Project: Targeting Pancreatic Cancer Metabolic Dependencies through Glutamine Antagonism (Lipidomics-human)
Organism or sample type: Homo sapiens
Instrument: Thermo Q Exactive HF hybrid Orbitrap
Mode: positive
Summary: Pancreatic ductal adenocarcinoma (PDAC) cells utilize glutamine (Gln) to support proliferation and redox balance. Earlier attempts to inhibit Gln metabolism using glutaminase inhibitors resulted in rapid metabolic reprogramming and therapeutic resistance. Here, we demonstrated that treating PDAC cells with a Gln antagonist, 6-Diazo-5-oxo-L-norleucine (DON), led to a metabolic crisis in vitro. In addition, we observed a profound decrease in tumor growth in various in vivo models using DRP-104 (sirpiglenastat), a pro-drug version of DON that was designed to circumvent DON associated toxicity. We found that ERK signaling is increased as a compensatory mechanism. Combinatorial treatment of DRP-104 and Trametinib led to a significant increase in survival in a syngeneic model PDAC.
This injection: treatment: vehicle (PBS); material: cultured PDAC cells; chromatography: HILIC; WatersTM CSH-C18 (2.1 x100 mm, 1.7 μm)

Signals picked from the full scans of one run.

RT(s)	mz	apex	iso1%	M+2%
446	110.014	2.3e4	-	-
446	161.101	1.9e4	-	-
448	86.083	1.8e5	6	-
448	134.106	1.2e5	-	-
448	192.065	8.7e4	-	-
448	77.774	6.5e4	-	-
448	169.072	1.9e4	-	-
449	139.148	1.3e5	-	-
449	121.525	9.4e4	-	-
449	121.482	9.1e4	-	-
449	77.751	5.1e4	-	-
449	276.068	3.2e4	-	-
449	207.969	2.3e4	-	-
449	414.208	2.2e4	-	-
449	132.463	2.1e4	-	-
449	224.066	2.1e4	-	-
449	313.175	2.0e4	-	-
450	91.107	1.3e5	-	-
450	77.774	6.0e4	-	-
450	260.100	5.4e4	-	-
450	134.109	4.2e4	-	-
450	213.123	3.5e4	-	-
450	241.093	3.3e4	-	-
450	204.220	2.7e4	-	-
450	146.060	2.3e4	-	-
450	430.185	2.2e4	-	-
450	77.769	2.2e4	-	-
450	87.103	2.2e4	-	-
450	111.044	1.9e4	-	-
451	130.023	1.1e5	-	-
451	121.527	8.7e4	-	-
451	121.461	4.8e4	-	-
451	77.786	4.6e4	-	-
451	136.076	4.2e4	-	-
451	152.032	3.9e4	-	-
451	308.091	2.8e4	-	-
451	243.080	2.4e4	-	-
451	121.516	2.3e4	-	-
451	319.054	2.0e4	-	-
451	210.095	1.9e4	-	-
453	204.177	1.3e5	-	-
453	77.775	7.7e4	-	-
453	77.752	7.4e4	-	-
453	121.506	6.4e4	-	-
453	166.098	5.8e4	-	-
453	340.117	4.6e4	-	-
453	209.023	4.0e4	-	-
453	111.039	4.0e4	-	-
453	164.070	3.9e4	-	-
453	463.159	3.0e4	-	-
453	139.050	2.7e4	-	-
453	186.113	2.1e4	-	-
453	195.088	2.1e4	-	-
453	399.346	2.0e4	-	-
453	199.169	1.9e4	-	-
454	121.485	8.5e4	-	-
454	549.165	2.5e4	-	-
454	227.175	2.1e4	-	-
454	236.149	2.0e4	-	-
454	177.112	1.9e4	-	-
455	440.148	1.2e5	23	-
455	77.752	6.7e4	-	-
455	89.055	5.4e4	-	-
455	213.123	5.0e4	-	-
455	77.787	4.4e4	-	-
455	115.123	2.7e4	-	-
456	130.076	1.1e5	-	-
456	121.528	8.1e4	-	-
456	205.121	5.6e4	-	-
456	82.014	5.4e4	-	-
456	216.098	4.3e4	-	-
456	174.014	4.0e4	-	-
456	486.037	3.9e4	-	-
456	132.081	3.9e4	-	-
456	300.120	3.3e4	-	-
456	145.014	3.0e4	-	-
456	84.056	2.7e4	-	-
456	249.016	2.4e4	-	-
456	171.960	2.3e4	-	-
456	108.081	2.3e4	-	-
458	145.050	6.6e4	-	-
458	121.463	3.8e4	-	-
458	275.098	2.9e4	-	-
459	204.072	1.7e5	12	-
459	204.177	1.6e5	14	-
459	138.043	1.2e5	-	-
459	559.149	9.5e4	26	-
459	212.041	9.2e4	-	-
459	141.066	7.9e4	-	-
459	77.775	7.7e4	-	-
459	123.056	6.4e4	-	-
459	152.057	5.1e4	-	-
459	502.157	3.7e4	-	-
459	168.090	3.3e4	-	-
460	116.071	1.1e5	-	-
460	159.028	1.1e5	-	-
460	128.954	7.1e4	-	-
460	314.145	5.4e4	-	-
460	119.035	2.9e4	-	-
460	292.067	2.8e4	-	-
460	100.040	2.7e4	-	-
460	122.007	2.1e4	-	-
460	201.123	2.0e4	-	-
460	103.076	1.9e4	-	-
462	121.506	6.5e4	-	-
462	77.741	4.4e4	-	-
462	143.040	2.6e4	-	-
463	86.082	1.8e5	-	-
463	86.111	1.5e5	-	-
463	137.016	1.3e5	-	-
463	130.086	9.1e4	-	-
463	121.481	8.7e4	-	-
463	208.064	8.3e4	-	-
463	155.154	8.2e4	-	-
463	332.096	6.3e4	-	-
463	290.979	3.1e4	-	-
463	199.180	2.1e4	-	-
463	114.055	1.9e4	-	-
464	251.067	6.0e4	-	-
464	121.460	4.8e4	-	-
464	121.548	4.7e4	-	-
464	117.103	4.1e4	-	-
464	235.090	2.9e4	-	-
464	77.729	2.7e4	-	-
464	175.072	2.1e4	-	-
464	138.055	2.0e4	-	-
464	365.206	1.9e4	-	-
466	121.482	9.9e4	-	-
466	121.528	9.7e4	-	-
466	137.075	9.1e4	-	-
466	486.023	5.3e4	-	-
466	77.774	4.4e4	-	-
466	77.751	4.3e4	-	-
466	172.060	4.1e4	-	-
466	77.780	2.8e4	-	-
466	284.134	2.8e4	-	-
466	121.518	2.6e4	-	-
466	124.956	2.2e4	-	-
467	189.087	1.8e5	-	-
467	212.150	1.3e5	-	-
467	77.752	8.0e4	-	-
467	115.076	3.1e4	-	-
467	485.847	2.7e4	-	-
467	106.087	2.3e4	-	-
467	176.092	2.2e4	-	-
467	733.556	2.0e4	-	-
467	216.058	1.9e4	-	-
468	121.505	7.0e4	-	-
468	121.550	5.2e4	-	-
468	194.102	4.5e4	-	-
468	364.151	3.8e4	-	-
468	210.079	3.0e4	-	-
468	77.763	2.9e4	-	-
469	176.066	9.4e4	-	-
469	79.042	7.1e4	-	-
469	486.030	5.4e4	-	-
469	349.187	3.1e4	-	-
469	278.065	2.9e4	-	-
469	161.101	2.7e4	-	-
469	156.042	2.1e4	-	-
469	143.011	2.0e4	-	-
469	216.084	1.9e4	-	-
471	77.753	8.7e4	-	-
471	121.486	6.9e4	-	-
471	236.124	6.7e4	-	-
471	77.787	5.9e4	-	-
471	77.776	5.7e4	-	-
471	77.742	5.6e4	-	-
471	257.074	4.6e4	-	-
471	370.233	4.1e4	-	-
471	133.077	4.0e4	-	-
471	211.069	2.8e4	-	-
471	144.951	2.8e4	-	-
471	131.742	2.6e4	-	-
471	132.464	2.4e4	-	-
471	132.435	2.1e4	-	-
471	115.087	2.0e4	-	-
471	190.090	1.9e4	-	-
472	212.152	1.2e5	-	-
472	133.099	1.0e5	-	-
472	212.040	1.0e5	-	-
472	121.526	9.9e4	-	-
472	127.073	9.5e4	-	-
472	342.169	7.4e4	-	-
472	197.165	6.2e4	-	-
472	121.549	5.5e4	-	-
472	183.083	2.9e4	-	-
472	77.769	2.5e4	-	-
472	131.771	2.3e4	-	-
472	119.084	2.3e4	-	-
472	416.260	2.3e4	-	-
472	184.064	2.2e4	-	-
472	97.065	1.9e4	-	-
473	252.102	1.4e5	-	-
473	121.483	1.1e5	-	-
473	74.087	1.0e5	-	-
473	77.775	8.9e4	-	-
473	77.740	5.5e4	-	-
473	259.119	3.7e4	-	-
473	326.192	3.6e4	-	-
473	432.237	3.2e4	-	-
473	77.730	3.2e4	-	-
473	140.068	2.6e4	-	-
473	293.128	2.6e4	-	-
473	121.516	2.5e4	-	-
473	121.439	2.4e4	-	-
473	347.091	2.3e4	-	-
473	137.112	2.1e4	-	-
473	348.174	2.0e4	-	-
473	349.696	2.0e4	-	-
473	217.107	1.9e4	-	-
474	118.063	1.3e5	-	-
474	80.050	1.2e5	-	-
474	87.094	8.7e4	-	-
474	121.506	7.4e4	-	-
474	124.043	6.9e4	-	-
474	154.084	6.1e4	-	-
474	77.786	5.8e4	-	-
474	130.032	4.1e4	-	-
474	77.764	2.3e4	-	-
474	218.048	2.3e4	-	-
474	371.168	2.1e4	-	-
474	93.483	1.9e4	-	-
476	132.076	1.2e5	-	-
476	118.110	1.1e5	-	-
476	121.484	1.1e5	-	-
476	121.530	1.0e5	-	-
476	92.095	9.3e4	-	-
476	92.127	9.3e4	-	-
476	248.149	8.7e4	-	-
476	198.055	7.3e4	-	-
476	121.507	6.6e4	-	-
476	77.741	5.8e4	-	-
476	271.089	5.2e4	-	-
476	77.776	5.0e4	-	-
476	278.612	3.4e4	-	-
476	82.052	2.9e4	-	-
476	121.440	2.2e4	-	-
476	243.142	1.9e4	-	-
477	180.045	1.0e5	-	-
477	112.022	5.4e4	-	-
477	196.044	2.7e4	-	-
477	225.196	2.3e4	-	-
477	328.159	1.9e4	-	-
478	77.775	8.5e4	-	-
478	77.752	7.4e4	-	-
478	121.461	5.2e4	-	-
478	170.042	4.0e4	-	-
478	177.041	3.1e4	-	-
478	121.517	2.8e4	-	-
478	135.102	2.4e4	-	-
478	188.140	2.1e4	-	-
480	88.062	1.8e5	-	-
480	132.076	1.6e5	-	-
480	150.091	1.3e5	-	-
480	88.040	7.0e4	-	-
480	216.030	5.6e4	-	-
480	77.786	5.5e4	-	-
480	121.539	2.1e4	-	-
480	301.170	2.1e4	-	-
480	252.049	2.1e4	-	-
480	280.138	2.0e4	-	-
481	89.073	6.9e4	-	-
481	251.054	2.9e4	-	-
481	157.076	2.3e4	-	-
483	77.752	8.1e4	-	-
483	486.021	4.5e4	-	-
483	192.024	4.5e4	-	-
483	155.155	3.5e4	-	-
483	134.031	3.5e4	-	-
483	445.163	2.7e4	-	-
483	253.006	2.6e4	-	-
483	486.199	2.4e4	-	-
483	143.082	2.0e4	-	-
483	126.092	1.9e4	-	-
484	83.061	8.6e4	-	-
484	154.072	8.4e4	-	-
484	121.506	6.1e4	-	-
484	140.021	3.6e4	-	-
484	157.078	3.6e4	-	-
484	155.054	3.0e4	-	-
484	172.040	3.0e4	-	-
484	486.205	2.6e4	-	-
484	104.073	2.3e4	-	-
484	163.988	2.0e4	-	-
484	85.011	1.9e4	-	-
486	156.038	1.7e5	-	-
486	88.091	1.2e5	-	-
486	121.529	8.2e4	-	-
486	133.059	8.2e4	-	-
486	194.022	7.2e4	-	-
486	77.775	6.9e4	-	-
486	121.462	4.7e4	-	-
486	229.032	4.0e4	-	-
486	121.040	2.9e4	-	-
486	151.056	2.7e4	-	-
486	77.755	2.4e4	-	-
486	93.045	2.4e4	-	-
486	109.084	2.4e4	-	-
486	186.149	2.2e4	-	-
486	74.061	2.2e4	-	-
486	104.035	2.1e4	-	-
486	166.053	2.1e4	-	-
486	601.333	2.1e4	-	-
486	161.092	2.1e4	-	-
486	364.269	2.0e4	-	-
487	157.072	1.2e5	-	-
487	151.058	9.7e4	-	-
487	77.752	6.9e4	-	-
487	270.058	4.1e4	-	-
487	85.029	3.5e4	-	-
487	160.108	3.0e4	-	-
487	212.020	2.6e4	-	-
487	143.011	2.5e4	-	-
487	343.069	2.4e4	-	-
487	89.024	2.2e4	-	-
487	142.086	2.0e4	-	-
487	127.087	1.9e4	-	-
487	365.051	1.9e4	-	-
488	129.102	1.2e5	-	-
488	121.484	7.2e4	-	-
488	111.059	6.1e4	-	-
488	121.550	5.4e4	-	-
488	200.036	5.2e4	-	-
488	108.060	4.9e4	-	-
488	89.042	4.1e4	-	-
488	219.068	3.2e4	-	-
488	213.054	3.1e4	-	-
488	166.107	2.9e4	-	-
488	178.054	2.2e4	-	-
488	259.020	2.2e4	-	-
488	136.022	2.1e4	-	-
488	252.998	1.9e4	-	-
490	132.081	1.2e5	9	-
490	121.527	8.2e4	-	-
490	243.053	6.4e4	-	-
490	249.061	6.3e4	-	-
490	77.752	5.1e4	-	-
490	276.072	3.6e4	-	-
490	105.001	2.7e4	-	-
490	157.065	2.2e4	-	-
490	218.034	1.9e4	-	-
491	156.036	1.8e5	-	-
491	150.025	1.6e5	-	-
491	144.081	1.4e5	-	-
491	212.039	1.0e5	-	-
491	150.090	7.5e4	-	-
491	138.019	7.1e4	-	-
491	133.005	6.8e4	-	-
491	151.097	5.5e4	-	-
491	284.070	4.1e4	-	-
491	235.045	3.5e4	-	-
491	105.037	2.2e4	-	-
491	217.107	2.1e4	-	-
491	104.034	2.0e4	-	-
491	115.054	1.9e4	-	-
492	124.041	7.7e4	-	-
492	130.065	6.1e4	-	-
492	138.079	3.8e4	-	-
492	133.060	3.5e4	-	-
492	272.125	2.8e4	-	-
492	117.057	2.7e4	-	-
492	143.073	2.4e4	-	-
492	177.112	2.1e4	-	-
492	206.095	2.0e4	-	-
494	188.118	5.0e4	-	-
494	205.151	2.9e4	-	-
494	157.097	2.1e4	-	-
495	170.060	5.1e4	-	-
495	246.130	2.9e4	-	-
495	144.066	2.4e4	-	-
495	147.063	2.3e4	-	-
496	178.086	1.8e5	10	-
496	421.149	3.0e4	-	-
496	158.084	2.0e4	-	-
496	130.142	1.9e4	-	-
496	275.146	1.9e4	-	-
498	83.061	5.9e4	-	-
498	233.915	2.7e4	-	-
498	148.097	2.0e4	-	-
499	138.055	1.5e5	-	-
499	244.079	9.3e4	-	-
499	186.076	5.3e4	-	-
499	216.030	5.0e4	-	-
499	235.913	2.0e4	-	-
500	173.042	1.3e5	-	-
500	222.097	3.4e4	-	-
500	282.048	2.6e4	-	-
503	148.043	1.1e5	-	-
503	199.075	3.2e4	-	-
504	164.092	1.8e5	-	-
504	204.087	1.1e5	-	-
504	154.057	8.5e4	-	-
504	258.119	7.4e4	-	-
504	145.014	2.0e4	-	-
507	170.118	2.6e4	-	-
507	112.072	2.4e4	-	-
509	146.027	1.8e5	-	-
509	120.102	6.4e4	-	-
509	222.098	2.2e4	-	-
